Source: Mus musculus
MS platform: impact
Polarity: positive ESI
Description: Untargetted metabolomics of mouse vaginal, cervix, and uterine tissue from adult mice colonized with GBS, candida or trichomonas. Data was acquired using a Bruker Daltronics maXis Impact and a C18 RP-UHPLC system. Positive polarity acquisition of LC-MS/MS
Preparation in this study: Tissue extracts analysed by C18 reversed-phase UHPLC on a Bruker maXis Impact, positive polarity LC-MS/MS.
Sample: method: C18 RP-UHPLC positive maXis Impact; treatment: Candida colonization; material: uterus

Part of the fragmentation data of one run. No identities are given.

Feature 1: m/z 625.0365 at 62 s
strong (>30%): 622.029
medium (5-30%): 623.032 540.006
weak (<5%): 477.989 558.017 475.992 393.969 455.986 415.972 413.976 541.008

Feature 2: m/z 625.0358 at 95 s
strong (>30%): 622.029
medium (5-30%): 623.032 540.006
weak (<5%): 477.989 558.018 475.992 393.970 455.986 541.007 415.971 413.976

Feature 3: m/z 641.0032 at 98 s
strong (>30%): 602.022
medium (5-30%): 603.029 582.012 640.999 539.999 319.002 518.007

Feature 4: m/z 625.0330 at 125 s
strong (>30%): 622.029
medium (5-30%): 623.032 540.006
weak (<5%): 477.988 558.016 475.993 393.970 455.986 541.006 415.971 413.976 331.953

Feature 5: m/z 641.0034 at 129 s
strong (>30%): 602.022
medium (5-30%): 603.018 637.967 622.023 582.022 641.007

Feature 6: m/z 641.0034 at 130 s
strong (>30%): 602.023
medium (5-30%): 603.024 622.029 540.007 455.987 582.022 641.001 518.007

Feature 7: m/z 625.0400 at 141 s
strong (>30%): 622.029
medium (5-30%): 623.032 540.006
weak (<5%): 477.988 558.018 475.993 455.987 393.970 541.008 415.971 413.976

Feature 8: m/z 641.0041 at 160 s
strong (>30%): 602.021
medium (5-30%): 603.025 540.010 582.019 518.001
weak (<5%): 562.004

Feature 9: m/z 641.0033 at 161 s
strong (>30%): 602.024
medium (5-30%): 603.026 582.003 540.000 641.012 518.006 538.012 477.993 637.972

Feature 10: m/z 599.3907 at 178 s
strong (>30%): 599.392 102.093
medium (5-30%): 216.121 385.266 298.202 202.105 123.116 128.107 184.167 416.225 386.272 302.199
weak (<5%): 467.340 159.064 411.279

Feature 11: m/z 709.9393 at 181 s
strong (>30%): 129.102
medium (5-30%): 84.083 226.117 240.133 106.051 217.082 244.128 213.086 183.148 84.046 130.105 102.056 216.134 185.091 101.073 344.124 86.098 585.250 230.113 313.185 442.234
weak (<5%): 104.053

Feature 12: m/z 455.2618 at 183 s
strong (>30%): 455.263
medium (5-30%): 155.073

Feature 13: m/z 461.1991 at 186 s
strong (>30%): 461.198
medium (5-30%): 459.184
weak (<5%): 89.061 133.086 459.144

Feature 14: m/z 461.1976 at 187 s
strong (>30%): 461.199 459.184
weak (<5%): 84.082

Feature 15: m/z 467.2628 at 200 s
strong (>30%): 467.264
medium (5-30%): 465.229 382.211

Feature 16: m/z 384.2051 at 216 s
strong (>30%): 205.130
medium (5-30%): 183.149 178.119 156.138
weak (<5%): 331.219 184.151 72.083 206.134 145.051 223.142 202.105 196.131 179.124

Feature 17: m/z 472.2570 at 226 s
strong (>30%): 472.256
medium (5-30%): 469.249 102.093 469.744 177.114 182.030 133.087 403.187 470.241 385.202 202.109
weak (<5%): 248.940

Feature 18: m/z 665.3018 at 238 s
strong (>30%): 665.300
medium (5-30%): 622.028
weak (<5%): 129.102 184.071 461.202 663.278 120.079 623.024

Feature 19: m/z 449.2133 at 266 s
strong (>30%): 449.215
medium (5-30%): 202.106 417.188 216.121 447.234
weak (<5%): 123.117

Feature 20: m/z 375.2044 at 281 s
strong (>30%): 375.204
medium (5-30%): 373.188 135.064 121.050 331.214
weak (<5%): 202.106 134.055

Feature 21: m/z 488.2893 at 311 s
strong (>30%): 488.287
medium (5-30%): 403.239 404.237 486.278

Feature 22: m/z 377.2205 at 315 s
strong (>30%): 377.219
medium (5-30%): 375.199
weak (<5%): 145.044 331.216

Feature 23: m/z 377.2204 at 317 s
strong (>30%): 377.220
medium (5-30%): 292.164 375.203

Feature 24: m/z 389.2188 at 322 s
strong (>30%): 389.219
medium (5-30%): 297.492
weak (<5%): 149.024

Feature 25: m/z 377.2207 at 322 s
strong (>30%): 377.220
medium (5-30%): 292.164 145.101
weak (<5%): 244.113 331.212 119.085 126.090 375.213

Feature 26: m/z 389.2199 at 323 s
strong (>30%): 389.219
weak (<5%): 297.489

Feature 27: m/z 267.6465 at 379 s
strong (>30%): 184.073 136.930 125.000 190.963 154.941 216.978 118.921 172.950
medium (5-30%): 104.109 86.098 180.957 198.966 185.077 162.948 102.924 228.980 240.095 130.998

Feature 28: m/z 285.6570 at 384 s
strong (>30%): 184.072 104.108 198.968 216.978
medium (5-30%): 228.978 180.957 136.932 154.942 112.991 172.952 131.001 190.962 149.012 125.000 86.098 162.945 210.968 139.031 118.921 258.041 150.037 254.991

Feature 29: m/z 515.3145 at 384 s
strong (>30%): 459.248 104.108
medium (5-30%): 313.273 146.982 460.252 478.329 86.098
weak (<5%): 515.313 184.073 314.277 485.778 415.222 479.333 105.111 240.098 486.281 216.978 478.260 449.197 198.967 164.992 212.051

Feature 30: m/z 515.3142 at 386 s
strong (>30%): 459.248 104.108
medium (5-30%): 313.273 146.982 460.251 86.098 478.330
weak (<5%): 314.277 184.073 515.314 415.221 479.333 240.099 485.776 478.262 105.111 164.992 216.978 449.198 486.280 212.052

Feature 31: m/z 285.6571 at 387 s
strong (>30%): 184.073 154.942 104.107 216.979 131.002 190.961 228.978 136.933
medium (5-30%): 172.953 112.991 149.010 240.098 86.098 139.031 198.963 125.000 118.922 180.956 210.968 246.991 162.950 258.040

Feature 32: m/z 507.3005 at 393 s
strong (>30%): 445.268 446.271 184.073 104.107
medium (5-30%): 475.214 504.346 86.098 496.340 505.344 146.981 313.274 507.297 363.288 476.218
weak (<5%): 505.279 461.254 228.974 447.274 364.290 195.002 478.329 258.109

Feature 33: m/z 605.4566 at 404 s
strong (>30%): 184.073 342.308
medium (5-30%): 605.458 341.304 343.310 303.231 81.072 104.108 155.009 171.115
weak (<5%): 105.072 143.085 245.104 603.355 149.096 169.100 129.069 257.193 125.002 603.407 367.266 125.057

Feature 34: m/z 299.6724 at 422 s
strong (>30%): 184.073 104.108
medium (5-30%): 131.002 198.968 216.977 154.941 112.992 172.952 228.977 136.933 190.963 180.957 125.000 149.011 162.946 210.968 86.099 139.031 254.994 217.984 158.040 163.016

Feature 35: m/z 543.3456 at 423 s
strong (>30%): 487.280 104.108
medium (5-30%): 146.982 341.305 488.284 86.098
weak (<5%): 506.361 342.308 543.346 184.073 443.253 507.365 477.231 105.110 489.286 513.812

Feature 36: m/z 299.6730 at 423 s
strong (>30%): 184.073 104.108
medium (5-30%): 216.976 154.941 172.951 180.956 198.968 125.000 190.963 228.978 136.930 131.002 112.992 210.967 149.013 162.948 192.958 86.099 118.919 139.031 95.087 246.988

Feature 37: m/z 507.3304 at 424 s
strong (>30%): 507.329
medium (5-30%): 461.264 462.270 184.073 341.305
weak (<5%): 195.001 367.320 342.310 505.291 142.061 443.249 339.289 463.262 504.302 155.011 368.322 382.304 120.968

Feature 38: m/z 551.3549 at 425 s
strong (>30%): 551.355 184.073
medium (5-30%): 489.285 461.264 341.302 367.322 207.997 146.981 104.108 488.279 342.305 343.311 548.368 490.289 185.074
weak (<5%): 462.269 548.298 86.097 105.110 120.965 413.325 443.250

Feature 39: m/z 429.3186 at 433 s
strong (>30%): 429.320 184.073
medium (5-30%): 95.087 154.937

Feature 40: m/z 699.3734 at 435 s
strong (>30%): 184.073 439.342
medium (5-30%): 440.347
weak (<5%): 341.304 185.075 463.340 99.045 441.346 125.000 395.314 86.098 173.080 267.269 440.302

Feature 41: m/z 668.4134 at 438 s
strong (>30%): 184.073 477.358
medium (5-30%): 478.363 137.060 341.305 185.077 483.369
weak (<5%): 665.430 666.429 479.366 267.266 342.307 487.335 186.076 146.983 180.101 484.370 155.009 481.351 477.269 485.325 125.001

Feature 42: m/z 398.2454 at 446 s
strong (>30%): 398.245
medium (5-30%): 184.071 331.216 124.999 211.026 379.320

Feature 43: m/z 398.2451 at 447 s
strong (>30%): 398.245
medium (5-30%): 184.072 337.205
weak (<5%): 396.230 86.097 256.003 337.179 379.304

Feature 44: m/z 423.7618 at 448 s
strong (>30%): 85.030
medium (5-30%): 369.299 144.103 184.074 247.086 369.195 351.181 387.205 229.073 163.015 269.106 267.269
weak (<5%): 287.116 86.098 125.000 98.985 370.201 419.246 109.102 155.007 83.089 333.169

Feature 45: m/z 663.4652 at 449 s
strong (>30%): 663.466 184.072
weak (<5%): 477.358 185.077 341.303 481.350 478.359 86.099 146.981 125.000 211.093 267.264 81.071 660.409 137.059 133.088 479.333 95.086 521.381 186.076 479.371

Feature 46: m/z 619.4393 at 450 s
strong (>30%): 619.439 540.005 184.073
medium (5-30%): 477.989 558.017 393.970 455.987 475.993 415.970 413.975 541.009 351.959 331.954 457.981
weak (<5%): 289.941 353.954 373.965 559.019 329.957 478.988 287.947 349.964

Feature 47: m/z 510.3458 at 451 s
strong (>30%): 311.294
medium (5-30%): 312.298 184.074
weak (<5%): 510.345 508.369 89.061 244.083 133.087 369.339 86.096 104.109 124.999 431.387 164.129 337.208 371.262 313.296 508.566 140.065

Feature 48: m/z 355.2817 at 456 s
strong (>30%): 355.281
medium (5-30%): 184.075 264.267 335.189
weak (<5%): 297.277 172.949

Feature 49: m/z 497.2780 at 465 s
strong (>30%): 497.279
medium (5-30%): 441.212 184.071 494.566 495.565 371.269 442.222 362.260 140.069
weak (<5%): 380.270 495.313

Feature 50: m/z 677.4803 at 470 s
strong (>30%): 677.479 184.072
medium (5-30%): 185.075
weak (<5%): 491.372 491.335 341.301 86.097 675.442 675.400 674.437 674.396 493.382 237.107 125.001 492.371 207.995 119.086 615.327 109.067 494.395 495.379 123.115

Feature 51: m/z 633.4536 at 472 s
strong (>30%): 633.454
medium (5-30%): 184.073
weak (<5%): 353.265 491.371 341.303 493.399 267.157 392.284 630.394

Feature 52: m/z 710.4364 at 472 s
strong (>30%): 651.363 527.371 184.073 652.366 710.435 528.373
medium (5-30%): 146.981 525.393 649.380 86.098 185.075 653.369 529.380 708.456
weak (<5%): 650.382 186.076 469.266 707.493 655.469 505.382 707.416 341.314

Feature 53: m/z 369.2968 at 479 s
strong (>30%): 311.294
medium (5-30%): 369.296 312.298
weak (<5%): 309.273 313.301 341.195

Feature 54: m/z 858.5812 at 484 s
strong (>30%): 184.072
medium (5-30%): 858.583 799.508 675.516 856.567 185.075 800.512 677.477
weak (<5%): 676.520 855.555 801.466 673.513 86.097 796.483 797.502 146.981 854.544 671.483 795.480 672.489 678.479 803.480

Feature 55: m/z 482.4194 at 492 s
strong (>30%): 482.420 85.029
medium (5-30%): 480.549 142.938 144.100 423.343 184.071
weak (<5%): 160.949

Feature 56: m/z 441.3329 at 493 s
strong (>30%): 441.332 438.502 439.503
medium (5-30%): 184.073

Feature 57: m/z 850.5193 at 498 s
strong (>30%): 793.460 669.469 184.072 791.446 667.454 850.517 794.464 670.473
medium (5-30%): 792.449 668.457 795.474 671.483 86.098 146.981 848.531 789.440 665.465 796.480
weak (<5%): 185.075 672.484 673.505 847.555

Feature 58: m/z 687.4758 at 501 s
strong (>30%): 687.477 685.461 184.072
medium (5-30%): 685.961 335.215
weak (<5%): 391.243 317.205 336.218 373.237 684.434 545.417 685.333 341.305 318.204 547.424 349.193 125.000 573.364 374.234 392.249 337.272

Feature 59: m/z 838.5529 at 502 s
strong (>30%): 184.072
medium (5-30%): 838.553 655.488 777.465 653.472 836.538 779.479 778.468
weak (<5%): 185.076 656.494 780.487 652.460 654.477 776.453 86.098 835.527 651.458 146.980 781.493 836.605 657.491 651.528

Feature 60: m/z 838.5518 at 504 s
strong (>30%): 184.072
medium (5-30%): 838.553 779.479 655.488 777.464 836.536 653.473 185.075 652.460 776.454
weak (<5%): 780.484 651.457 656.490 146.981 778.473 835.527 654.479 781.492 86.097 657.498 835.602 775.451

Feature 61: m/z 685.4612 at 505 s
strong (>30%): 685.462
medium (5-30%): 184.071 683.442 317.206
weak (<5%): 391.245 335.214 373.234 333.196 682.439 318.213 392.252 336.219 505.386 311.295 389.234 349.198

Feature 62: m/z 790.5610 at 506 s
strong (>30%): 184.072
medium (5-30%): 790.562 731.497 185.075
weak (<5%): 732.500 146.981 607.505 86.098 603.534 124.999 585.523 772.549 733.507 788.610 608.510 604.539 186.076

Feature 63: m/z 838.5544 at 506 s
strong (>30%): 184.072 655.489 838.553 779.481 777.465 653.473 836.537 656.492
medium (5-30%): 780.484 778.467 652.461 654.476 776.453 651.459 146.981 835.528 86.098 781.490 657.500 775.447 185.075
weak (<5%): 835.591
